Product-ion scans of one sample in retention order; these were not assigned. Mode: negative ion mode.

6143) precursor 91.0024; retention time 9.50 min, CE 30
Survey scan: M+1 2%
strong (>30%): 54.139 54.259 68.423 70.942 81.530

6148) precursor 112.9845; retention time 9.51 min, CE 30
strong (>30%): 68.995

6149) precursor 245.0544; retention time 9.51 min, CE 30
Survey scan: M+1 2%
strong (>30%): 61.987
weak (<5%): 111.725 128.743 130.061 217.620

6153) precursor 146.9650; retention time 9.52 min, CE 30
strong (>30%): 61.987
medium (5-30%): 85.028 87.007
weak (<5%): 57.033 59.012 69.059 99.007 122.986 129.018

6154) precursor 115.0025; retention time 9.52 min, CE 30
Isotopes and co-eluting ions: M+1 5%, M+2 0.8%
strong (>30%): 71.013
medium (5-30%): 115.003
weak (<5%): 52.421 54.294 54.333

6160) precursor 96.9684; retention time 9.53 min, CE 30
strong (>30%): 78.958
medium (5-30%): 96.968
weak (<5%): 65.077

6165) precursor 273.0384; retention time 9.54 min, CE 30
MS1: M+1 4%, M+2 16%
strong (>30%): 273.038
medium (5-30%): 78.958 110.984 241.012
weak (<5%): 112.079 182.993

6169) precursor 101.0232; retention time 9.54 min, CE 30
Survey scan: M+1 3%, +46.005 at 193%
strong (>30%): 59.013 73.028 101.024
medium (5-30%): 79.010 82.031

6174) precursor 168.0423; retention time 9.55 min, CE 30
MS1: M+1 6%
strong (>30%): 78.958
medium (5-30%): 168.042

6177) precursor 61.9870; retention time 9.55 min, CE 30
strong (>30%): 61.987

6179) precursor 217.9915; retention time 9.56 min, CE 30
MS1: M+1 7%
strong (>30%): 133.013
medium (5-30%): 115.003
weak (<5%): 61.987 71.012 72.992

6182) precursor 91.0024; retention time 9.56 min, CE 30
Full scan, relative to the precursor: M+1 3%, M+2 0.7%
strong (>30%): 51.076 61.925 71.031 84.882 86.991

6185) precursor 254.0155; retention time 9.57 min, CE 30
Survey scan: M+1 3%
strong (>30%): 61.987
weak (<5%): 99.602 105.218 119.524

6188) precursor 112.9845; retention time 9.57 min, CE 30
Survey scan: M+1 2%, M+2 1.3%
strong (>30%): 58.328 58.497 64.155 71.486 72.738 84.012 84.478 86.009 93.223 106.727

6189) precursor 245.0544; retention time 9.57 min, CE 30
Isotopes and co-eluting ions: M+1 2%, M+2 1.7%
strong (>30%): 61.987
weak (<5%): 216.774 216.799

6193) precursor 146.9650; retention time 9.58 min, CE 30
strong (>30%): 61.987
medium (5-30%): 85.028 87.008
weak (<5%): 57.033 129.018

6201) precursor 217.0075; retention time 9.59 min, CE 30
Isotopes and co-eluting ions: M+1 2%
strong (>30%): 132.029
medium (5-30%): 61.987 88.039
weak (<5%): 88.000 114.019 115.002 170.887 188.894 217.008

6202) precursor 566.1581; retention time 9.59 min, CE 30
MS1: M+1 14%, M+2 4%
strong (>30%): 61.987

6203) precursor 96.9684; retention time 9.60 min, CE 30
strong (>30%): 78.958
medium (5-30%): 96.968
weak (<5%): 91.107

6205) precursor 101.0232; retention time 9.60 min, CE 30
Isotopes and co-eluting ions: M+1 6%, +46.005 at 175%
strong (>30%): 59.013 73.028
medium (5-30%): 62.938 92.051 101.023

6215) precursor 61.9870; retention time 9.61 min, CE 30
strong (>30%): 61.987

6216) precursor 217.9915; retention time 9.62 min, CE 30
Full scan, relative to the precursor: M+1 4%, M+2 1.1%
strong (>30%): 133.013
medium (5-30%): 115.003
weak (<5%): 61.987 71.013 72.992

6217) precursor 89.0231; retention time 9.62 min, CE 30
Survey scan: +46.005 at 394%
strong (>30%): 89.023
medium (5-30%): 51.169 59.521 60.992

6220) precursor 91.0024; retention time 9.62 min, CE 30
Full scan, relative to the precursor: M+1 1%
strong (>30%): 71.887

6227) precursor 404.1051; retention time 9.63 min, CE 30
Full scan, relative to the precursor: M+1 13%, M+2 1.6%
strong (>30%): 61.987

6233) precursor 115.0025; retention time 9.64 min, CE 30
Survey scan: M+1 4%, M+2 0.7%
strong (>30%): 71.013
medium (5-30%): 115.002
weak (<5%): 56.060 57.228

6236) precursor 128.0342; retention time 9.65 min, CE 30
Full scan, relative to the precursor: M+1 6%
strong (>30%): 128.034
weak (<5%): 58.342

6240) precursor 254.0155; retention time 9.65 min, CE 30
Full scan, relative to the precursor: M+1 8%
strong (>30%): 61.987
weak (<5%): 85.393 126.880 220.510

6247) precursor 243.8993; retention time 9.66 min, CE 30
strong (>30%): 61.987 197.906 243.899

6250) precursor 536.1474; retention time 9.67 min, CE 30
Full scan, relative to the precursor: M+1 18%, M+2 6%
strong (>30%): 61.987

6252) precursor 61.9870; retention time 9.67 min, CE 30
strong (>30%): 61.987

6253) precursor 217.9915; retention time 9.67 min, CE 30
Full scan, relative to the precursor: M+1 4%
strong (>30%): 133.013
medium (5-30%): 115.003
weak (<5%): 61.987 71.013 72.992

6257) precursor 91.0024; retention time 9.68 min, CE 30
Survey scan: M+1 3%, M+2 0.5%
strong (>30%): 52.101 88.002

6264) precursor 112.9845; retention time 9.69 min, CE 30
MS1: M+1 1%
strong (>30%): 81.200 88.642 95.239 104.226

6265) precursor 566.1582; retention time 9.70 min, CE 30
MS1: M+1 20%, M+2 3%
strong (>30%): 61.987
weak (<5%): 566.161

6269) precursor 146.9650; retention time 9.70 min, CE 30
strong (>30%): 61.987
medium (5-30%): 87.007
weak (<5%): 54.989 85.028 90.932

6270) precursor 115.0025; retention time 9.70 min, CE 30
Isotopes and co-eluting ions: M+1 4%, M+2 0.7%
strong (>30%): 71.013
medium (5-30%): 58.894 115.003
weak (<5%): 54.034 64.083

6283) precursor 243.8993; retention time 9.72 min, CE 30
strong (>30%): 61.987 197.906 243.899
weak (<5%): 151.913 197.927 216.053

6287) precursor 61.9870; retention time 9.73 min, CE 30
strong (>30%): 61.987

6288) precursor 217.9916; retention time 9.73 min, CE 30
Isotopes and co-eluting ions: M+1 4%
strong (>30%): 133.013
medium (5-30%): 115.003 171.884
weak (<5%): 61.987 71.013 72.992 125.891

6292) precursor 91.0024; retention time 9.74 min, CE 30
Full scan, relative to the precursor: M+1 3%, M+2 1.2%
strong (>30%): 64.837 75.454 86.460

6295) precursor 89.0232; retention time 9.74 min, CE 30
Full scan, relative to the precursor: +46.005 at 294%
strong (>30%): 89.023
medium (5-30%): 54.532 55.006 72.227 74.213 74.454 87.047

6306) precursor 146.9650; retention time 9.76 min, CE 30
strong (>30%): 61.987
medium (5-30%): 87.008
weak (<5%): 85.028

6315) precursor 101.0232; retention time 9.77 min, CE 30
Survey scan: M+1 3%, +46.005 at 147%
strong (>30%): 59.013 73.028 101.023
medium (5-30%): 51.908 92.018

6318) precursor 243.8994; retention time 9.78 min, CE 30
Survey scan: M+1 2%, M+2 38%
strong (>30%): 61.987 197.906 243.899
weak (<5%): 151.913 175.968 213.013 213.039

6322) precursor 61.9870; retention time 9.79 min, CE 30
strong (>30%): 61.987

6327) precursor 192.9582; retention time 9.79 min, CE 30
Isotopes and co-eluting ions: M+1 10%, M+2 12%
strong (>30%): 61.987 164.963
medium (5-30%): 148.968 192.958

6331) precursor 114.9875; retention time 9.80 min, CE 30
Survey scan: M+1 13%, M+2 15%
strong (>30%): 102.988
medium (5-30%): 70.998 86.993
weak (<5%): 58.998 103.008

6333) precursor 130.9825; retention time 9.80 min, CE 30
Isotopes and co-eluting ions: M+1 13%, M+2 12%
strong (>30%): 102.988
medium (5-30%): 50.205 106.130

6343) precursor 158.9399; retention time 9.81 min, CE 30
strong (>30%): 102.988 130.983
medium (5-30%): 86.993 114.988
weak (<5%): 70.998 130.958

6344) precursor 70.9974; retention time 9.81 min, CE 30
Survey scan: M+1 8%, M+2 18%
strong (>30%): 68.313

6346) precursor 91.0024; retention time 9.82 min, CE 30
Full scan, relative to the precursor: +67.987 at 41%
strong (>30%): 58.968 68.200 79.631

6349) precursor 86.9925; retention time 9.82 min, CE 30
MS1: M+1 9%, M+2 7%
strong (>30%): 74.992
medium (5-30%): 58.364 59.818 79.271

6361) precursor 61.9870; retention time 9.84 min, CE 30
strong (>30%): 61.987

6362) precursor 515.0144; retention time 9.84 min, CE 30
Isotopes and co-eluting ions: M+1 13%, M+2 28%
strong (>30%): 423.004
medium (5-30%): 246.935 278.961 376.999 395.008
weak (<5%): 213.806 274.967 284.950 292.977 296.972 316.978 320.971 366.977 469.010

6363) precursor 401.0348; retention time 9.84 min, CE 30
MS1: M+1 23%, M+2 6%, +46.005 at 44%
strong (>30%): 280.992 355.029
medium (5-30%): 311.057 401.035
weak (<5%): 178.960 192.975 210.986 213.202 220.970 234.985 262.983 274.982 299.003 373.040

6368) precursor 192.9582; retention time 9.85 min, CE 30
strong (>30%): 61.987 164.963
medium (5-30%): 148.968 192.958

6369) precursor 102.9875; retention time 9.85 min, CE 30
strong (>30%): 74.993
medium (5-30%): 59.608 84.776 84.954 85.721 87.198 91.591

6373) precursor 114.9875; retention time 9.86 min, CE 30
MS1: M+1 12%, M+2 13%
strong (>30%): 102.988
medium (5-30%): 70.998 86.993
weak (<5%): 58.998

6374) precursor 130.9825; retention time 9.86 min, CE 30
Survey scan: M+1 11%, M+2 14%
strong (>30%): 102.988
medium (5-30%): 59.003 67.715 69.514 85.789

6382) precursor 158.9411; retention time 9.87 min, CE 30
strong (>30%): 102.988 130.983
medium (5-30%): 86.993 114.988
weak (<5%): 70.998 131.006

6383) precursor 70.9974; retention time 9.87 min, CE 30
strong (>30%): 50.160 51.190 53.012 54.819 57.353 61.357 62.899

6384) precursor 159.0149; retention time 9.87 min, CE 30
strong (>30%): 102.988 130.983
medium (5-30%): 86.993 114.988
weak (<5%): 70.998

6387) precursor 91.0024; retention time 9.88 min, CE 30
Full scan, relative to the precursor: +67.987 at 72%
strong (>30%): 51.761 51.897 53.181 54.691 58.724 80.074

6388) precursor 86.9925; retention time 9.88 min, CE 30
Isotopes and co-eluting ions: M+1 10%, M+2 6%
strong (>30%): 74.992
medium (5-30%): 50.608 50.673 64.803

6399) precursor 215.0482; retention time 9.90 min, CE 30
strong (>30%): 82.038 144.960

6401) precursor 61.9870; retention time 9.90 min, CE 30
strong (>30%): 61.987

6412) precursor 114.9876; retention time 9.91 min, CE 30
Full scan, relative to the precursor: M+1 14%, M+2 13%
strong (>30%): 102.988
medium (5-30%): 70.998 86.993
weak (<5%): 58.998

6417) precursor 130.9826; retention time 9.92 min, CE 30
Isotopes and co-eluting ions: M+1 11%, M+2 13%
strong (>30%): 102.987
medium (5-30%): 94.451 105.067

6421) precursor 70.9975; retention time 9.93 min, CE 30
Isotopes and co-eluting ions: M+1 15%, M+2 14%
strong (>30%): 54.947 55.624 66.776

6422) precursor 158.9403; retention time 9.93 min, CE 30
strong (>30%): 102.988 130.983
medium (5-30%): 86.993 114.988
weak (<5%): 70.998 130.958

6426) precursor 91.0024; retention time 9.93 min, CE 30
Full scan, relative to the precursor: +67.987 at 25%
strong (>30%): 51.711 54.785 58.384 69.270

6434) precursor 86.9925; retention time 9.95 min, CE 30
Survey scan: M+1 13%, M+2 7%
strong (>30%): 50.504 62.257 69.773 78.238 82.638

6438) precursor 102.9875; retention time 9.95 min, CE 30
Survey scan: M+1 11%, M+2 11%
strong (>30%): 56.408 65.663 73.656 83.208

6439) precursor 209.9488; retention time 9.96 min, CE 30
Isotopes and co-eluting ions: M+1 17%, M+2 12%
strong (>30%): 61.987 209.949

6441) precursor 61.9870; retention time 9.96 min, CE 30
strong (>30%): 61.987

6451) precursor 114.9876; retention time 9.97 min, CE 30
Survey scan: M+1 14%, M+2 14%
strong (>30%): 102.988
medium (5-30%): 86.993
weak (<5%): 58.998 70.998

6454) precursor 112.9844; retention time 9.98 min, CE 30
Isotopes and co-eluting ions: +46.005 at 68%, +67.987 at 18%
strong (>30%): 50.913 59.721 60.432

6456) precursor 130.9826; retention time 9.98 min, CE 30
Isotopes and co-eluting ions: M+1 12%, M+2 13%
strong (>30%): 50.007 93.267 107.821

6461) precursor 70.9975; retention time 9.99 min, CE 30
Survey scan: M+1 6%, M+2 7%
strong (>30%): 52.957 56.199 59.136

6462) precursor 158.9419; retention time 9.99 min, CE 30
strong (>30%): 102.988 130.983
medium (5-30%): 86.993 114.988
weak (<5%): 70.998

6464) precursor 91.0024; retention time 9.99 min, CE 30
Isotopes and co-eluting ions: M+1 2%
strong (>30%): 55.130 66.521 66.838 70.382

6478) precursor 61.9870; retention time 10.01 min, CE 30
strong (>30%): 61.987

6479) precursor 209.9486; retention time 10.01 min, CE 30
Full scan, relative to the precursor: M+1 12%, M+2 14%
strong (>30%): 61.987 209.949

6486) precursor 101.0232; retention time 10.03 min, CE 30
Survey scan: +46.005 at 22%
strong (>30%): 59.013 73.028
medium (5-30%): 99.010

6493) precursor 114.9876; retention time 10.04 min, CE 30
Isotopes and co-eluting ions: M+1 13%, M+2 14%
strong (>30%): 102.988
medium (5-30%): 86.993

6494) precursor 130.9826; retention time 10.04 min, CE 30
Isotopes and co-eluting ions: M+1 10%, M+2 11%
strong (>30%): 67.610 94.984

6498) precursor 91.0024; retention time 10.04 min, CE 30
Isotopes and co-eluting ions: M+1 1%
strong (>30%): 53.590 53.593

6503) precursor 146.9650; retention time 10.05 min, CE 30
strong (>30%): 61.987

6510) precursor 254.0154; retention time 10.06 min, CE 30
strong (>30%): 61.987
medium (5-30%): 219.047
weak (<5%): 139.940 180.095

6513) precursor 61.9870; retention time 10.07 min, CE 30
strong (>30%): 61.987

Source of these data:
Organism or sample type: Arabidopsis thaliana
Mass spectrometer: Thermo Q Exactive HF hybrid Orbitrap
Preparation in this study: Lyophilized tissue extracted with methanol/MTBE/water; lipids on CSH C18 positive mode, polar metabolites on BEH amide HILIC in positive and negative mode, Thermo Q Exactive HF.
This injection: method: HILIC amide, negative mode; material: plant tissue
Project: Arabidopsis Nit1 knockout metabolomics
